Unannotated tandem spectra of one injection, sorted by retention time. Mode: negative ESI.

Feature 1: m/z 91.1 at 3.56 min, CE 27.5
>60%:
90.9
5-25%:
59.0	70.9
<5%:
89.0

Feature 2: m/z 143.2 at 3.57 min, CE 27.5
>60%:
143.0
<5%:
99.0	103.0	111.0	115.1	124.0	125.1

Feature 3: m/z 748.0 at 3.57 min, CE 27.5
>60%:
703.7	714.5
25-60%:
732.5
5-25%:
516.7	688.9	709.6	710.6	728.0	728.9	736.9
<5%:
417.6	656.1	660.2	691.9	698.7	703.0	711.4

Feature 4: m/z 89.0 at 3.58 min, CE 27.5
>60%:
88.8

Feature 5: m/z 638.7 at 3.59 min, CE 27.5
>60%:
603.3	611.9
25-60%:
516.8	599.8	618.0	626.3	626.9
5-25%:
471.7	506.7	517.7	526.8	542.2	607.1	628.7	630.1
<5%:
330.3	511.2	593.9	620.2	622.9	625.3

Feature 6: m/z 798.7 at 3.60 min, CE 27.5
>60%:
765.3
25-60%:
754.1	754.8	783.6
5-25%:
760.8	766.2	775.7	776.4	779.1	782.7	787.6
<5%:
516.7	708.5	767.1	788.4

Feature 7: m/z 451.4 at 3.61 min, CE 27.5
>60%:
225.2
25-60%:
433.4
5-25%:
226.2	367.4	434.4
<5%:
333.3

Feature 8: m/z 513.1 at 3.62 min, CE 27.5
>60%:
451.4
5-25%:
495.2	496.1
<5%:
494.2

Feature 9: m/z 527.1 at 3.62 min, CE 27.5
>60%:
451.5
5-25%:
398.2	482.2	483.4	508.0	509.3	510.2
<5%:
303.2	422.2	468.1	491.5	518.2

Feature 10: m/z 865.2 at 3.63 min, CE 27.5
>60%:
641.6
25-60%:
856.1
5-25%:
454.3	606.0	613.1	632.2	633.0	642.5	699.1	764.9	827.8	847.7
<5%:
455.4	485.3	577.5	604.3	614.0	690.0	691.2	765.6	834.7

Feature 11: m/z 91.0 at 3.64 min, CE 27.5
>60%:
90.9
5-25%:
70.9
<5%:
58.9	89.0

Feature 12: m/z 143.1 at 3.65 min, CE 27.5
>60%:
143.1
<5%:
99.0	111.0	113.3	114.2	125.0

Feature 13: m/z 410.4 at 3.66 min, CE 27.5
>60%:
392.2
25-60%:
128.0	263.1	281.1	393.3
5-25%:
219.2	264.2	282.2
<5%:
366.3

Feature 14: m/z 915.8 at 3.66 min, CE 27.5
>60%:
906.5	907.2
5-25%:
871.4	872.4	897.5	898.4	908.2

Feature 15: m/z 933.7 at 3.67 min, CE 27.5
>60%:
710.1
25-60%:
681.7
5-25%:
591.4	682.5	701.6	709.1	711.0	758.8	833.6	916.8	924.7
<5%:
646.0	674.6	699.9	700.9	768.2	856.2	903.3	914.1

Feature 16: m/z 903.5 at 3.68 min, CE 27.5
>60%:
885.5
25-60%:
562.2	619.4	754.4	886.5
5-25%:
397.2	414.2	448.3	454.3	470.3	471.4	505.3	510.3	511.4	563.3	567.3	584.4	585.2	641.3	697.5	732.5	733.5	738.4	755.5	789.3	790.5	871.0	884.8

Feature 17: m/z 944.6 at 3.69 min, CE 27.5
>60%:
721.2
25-60%:
692.7
5-25%:
542.3	591.4	613.4	712.0	720.3	722.0	722.6	778.6	832.1	844.4	913.6	935.7
<5%:
614.4	657.5	685.5	686.5	693.7	769.6	845.0	845.8	936.4

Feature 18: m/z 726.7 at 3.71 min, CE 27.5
>60%:
711.3
5-25%:
483.9	695.9	696.8	700.4	706.8	708.4	715.8
<5%:
707.5	714.1

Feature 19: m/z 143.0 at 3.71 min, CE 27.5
>60%:
143.1
<5%:
99.1	125.1

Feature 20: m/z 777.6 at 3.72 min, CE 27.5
>60%:
762.3
5-25%:
717.1	726.0	733.2	757.7	761.7	764.1
<5%:
718.1	760.9	765.1	766.3

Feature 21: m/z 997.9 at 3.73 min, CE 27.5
>60%:
745.6	773.9	774.5
25-60%:
775.3
5-25%:
710.1	719.1	738.7	746.4	764.9	765.7	822.6	831.6	897.3	898.0	898.7	937.8	966.7	979.7	980.6	988.5	989.2
<5%:
648.6	720.6	737.0	864.8	938.5	952.4	960.4

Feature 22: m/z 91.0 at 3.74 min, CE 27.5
>60%:
90.9
<5%:
58.9	71.0	89.0

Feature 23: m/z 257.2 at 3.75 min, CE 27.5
>60%:
239.1
25-60%:
195.1
5-25%:
196.2	240.2

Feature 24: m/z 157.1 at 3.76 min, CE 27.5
>60%:
157.1
5-25%:
113.1
<5%:
95.0	99.0	112.2	114.9	126.1	127.9	129.0	138.2	138.9

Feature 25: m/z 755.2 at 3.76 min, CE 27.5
>60%:
739.6
25-60%:
740.3
5-25%:
728.9	735.3	744.1
<5%:
717.2	731.2	736.2	737.1	741.6

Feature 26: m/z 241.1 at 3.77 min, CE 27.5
>60%:
198.0
5-25%:
199.1

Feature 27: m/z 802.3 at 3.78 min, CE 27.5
>60%:
757.8	768.5	769.2
25-60%:
764.0	775.6	786.6
5-25%:
517.0	708.4	709.6	758.6	766.4	772.4	779.3	780.2	787.5	790.8
<5%:
642.0	660.7	667.4	687.0	687.6	693.3	710.4	730.4	771.1	784.0	784.7	794.2

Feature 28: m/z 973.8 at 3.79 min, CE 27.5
>60%:
750.1	778.7
25-60%:
714.5
5-25%:
715.6	728.5	729.4	743.3	751.0	769.2	770.1	777.7	779.6	827.1	835.9	836.6	873.7	874.8	896.2	910.0	942.8	956.4	964.8
<5%:
657.3	741.2	881.1	909.2

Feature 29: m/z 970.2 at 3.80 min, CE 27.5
>60%:
745.8	774.3
25-60%:
710.4	746.6	960.1
5-25%:
719.4	738.6	766.0	773.1	775.2	822.8	859.9	868.9	870.6	932.1	938.5	961.2
<5%:
371.1	720.6	736.6	737.7	739.5	804.2	831.6	896.4	910.9	941.0	951.6

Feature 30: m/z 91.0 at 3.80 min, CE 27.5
>60%:
90.9
<5%:
59.0	71.0	88.9

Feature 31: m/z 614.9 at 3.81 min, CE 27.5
>60%:
581.6
25-60%:
599.5
5-25%:
423.4	570.6	598.8	600.2	601.4	603.9
<5%:
576.9	577.5

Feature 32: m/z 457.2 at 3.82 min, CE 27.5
>60%:
345.2	375.2	377.2
5-25%:
313.2	314.2	343.1	344.3	346.2	376.4	378.2
<5%:
299.1	311.2

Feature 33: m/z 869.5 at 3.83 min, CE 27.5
>60%:
738.5
25-60%:
739.4
5-25%:
618.4
<5%:
522.4	659.5

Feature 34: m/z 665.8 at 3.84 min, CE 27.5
>60%:
632.5
5-25%:
487.5	627.9	651.8

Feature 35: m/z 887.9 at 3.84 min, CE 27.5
>60%:
843.6
25-60%:
869.6	870.4	875.7
5-25%:
472.4	487.4	488.5	715.4	795.1	800.8	825.4	826.1	827.1	833.5	834.3	837.5	838.5	841.8	843.0	844.4	864.3	865.4	866.1	872.0	876.5
<5%:
448.1	860.3	873.8

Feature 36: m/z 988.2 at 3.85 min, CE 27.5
>60%:
764.2	792.4	793.2
25-60%:
728.6	756.5
5-25%:
729.4	757.5	758.3	765.1	841.2	850.2	851.1	876.2	877.2	887.4	888.3	910.2	956.7	965.8	966.8	969.6	970.6	978.7
<5%:
783.1	784.2	858.8	859.9	957.7

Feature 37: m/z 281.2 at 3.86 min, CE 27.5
>60%:
224.0
25-60%:
219.2	263.1
5-25%:
111.0	225.1	237.2	264.2
<5%:
220.1

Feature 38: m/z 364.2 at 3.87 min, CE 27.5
>60%:
235.0	332.1
25-60%:
127.0	288.2	349.1
5-25%:
154.1	256.0	257.1	273.1	274.1	289.2	300.0	305.3	314.2	320.2	333.1	346.2	350.2
<5%:
128.0	166.0	236.1	238.1	306.3	317.2	321.2	345.1

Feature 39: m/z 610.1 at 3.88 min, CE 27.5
>60%:
593.9	596.8	600.2
25-60%:
594.8	597.8
5-25%:
423.7	587.9	588.9	591.7	596.0	599.2
<5%:
518.8	550.5	560.8	576.0	585.4	586.0	590.8

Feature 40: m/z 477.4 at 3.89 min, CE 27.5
>60%:
391.3	415.3
25-60%:
459.3
5-25%:
392.3	416.3	460.5
<5%:
314.0

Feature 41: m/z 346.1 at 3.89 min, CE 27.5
>60%:
161.9
<5%:
302.1

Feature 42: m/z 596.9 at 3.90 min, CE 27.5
>60%:
586.0
25-60%:
578.5	585.2
5-25%:
423.4	563.6	573.9	577.6	580.3	581.2	582.0
<5%:
559.2	576.9	583.5

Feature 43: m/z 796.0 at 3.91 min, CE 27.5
>60%:
755.5	765.4	780.1	781.4	786.1
25-60%:
759.4	771.4	775.2
5-25%:
717.0	717.9	727.1	737.2	741.6	742.3	749.7	751.5	753.9	756.3	757.1	761.6	766.3	769.4	770.3	772.1	774.1	775.9	776.7	783.8

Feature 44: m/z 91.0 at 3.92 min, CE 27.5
>60%:
91.0
5-25%:
58.9	71.0
<5%:
89.0

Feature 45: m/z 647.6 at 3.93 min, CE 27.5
>60%:
635.6
25-60%:
614.3	631.5
5-25%:
598.8	602.2	606.9	607.8	615.2	618.8	628.2	629.1	630.6	632.6	636.6
<5%:
592.6	593.2	604.8	608.5	621.3	624.1

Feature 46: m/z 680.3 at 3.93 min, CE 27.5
>60%:
669.3
5-25%:
661.8

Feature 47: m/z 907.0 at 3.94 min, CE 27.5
>60%:
891.0	897.0
25-60%:
882.9	887.1	891.6	892.3	893.2
5-25%:
349.2	789.0	795.4	796.9	866.8	871.0	872.4	876.3	882.0	885.0	886.1	887.9	895.0	895.8	897.6
<5%:
789.9	826.3	875.2	877.0	880.4	884.0

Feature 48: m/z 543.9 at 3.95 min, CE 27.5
>60%:
529.2	532.0
25-60%:
523.3
5-25%:
530.1	534.5
<5%:
525.3	526.1

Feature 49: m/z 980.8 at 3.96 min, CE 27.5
>60%:
785.6
25-60%:
756.9	757.6
5-25%:
721.8	742.4	750.0	750.7	776.6	784.6	786.5	834.2	843.1	880.5	881.2	882.1	962.7	971.6	972.4
<5%:
749.0	758.6	843.9	852.3	887.6	903.1	949.5	963.6	965.8

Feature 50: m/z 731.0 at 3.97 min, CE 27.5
>60%:
675.7
25-60%:
668.3	671.4	716.3
5-25%:
628.7	643.3	658.9	676.5	701.1	712.3	714.2	718.2	719.5
<5%:
358.5	447.3	462.3	510.7	679.7	684.4	690.5	699.1	711.5	717.1

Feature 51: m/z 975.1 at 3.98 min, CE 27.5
>60%:
958.9	959.7	964.8
25-60%:
952.8	963.0
5-25%:
349.2	953.6	954.7	955.5	956.5	965.7
<5%:
836.2	853.8	875.2	891.8	912.6	918.8	943.6	948.5	949.4	957.2

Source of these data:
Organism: Rattus norvegicus
MS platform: Thermo Q Exactive Orbitrap
Preparation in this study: Brain hemisphere flash frozen in liquid nitrogen; reversed phase ACE Excel 2 C18-PFP column (100 x 2.1 mm, 2 um); Thermo Q Exactive Orbitrap, positive and negative modes.
Material: brain tissue
Method: negative mode, reversed phase C18-PFP
Sample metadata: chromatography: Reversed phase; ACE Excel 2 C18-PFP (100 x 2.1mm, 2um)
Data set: Cocaine administration and withdrawal
Accession: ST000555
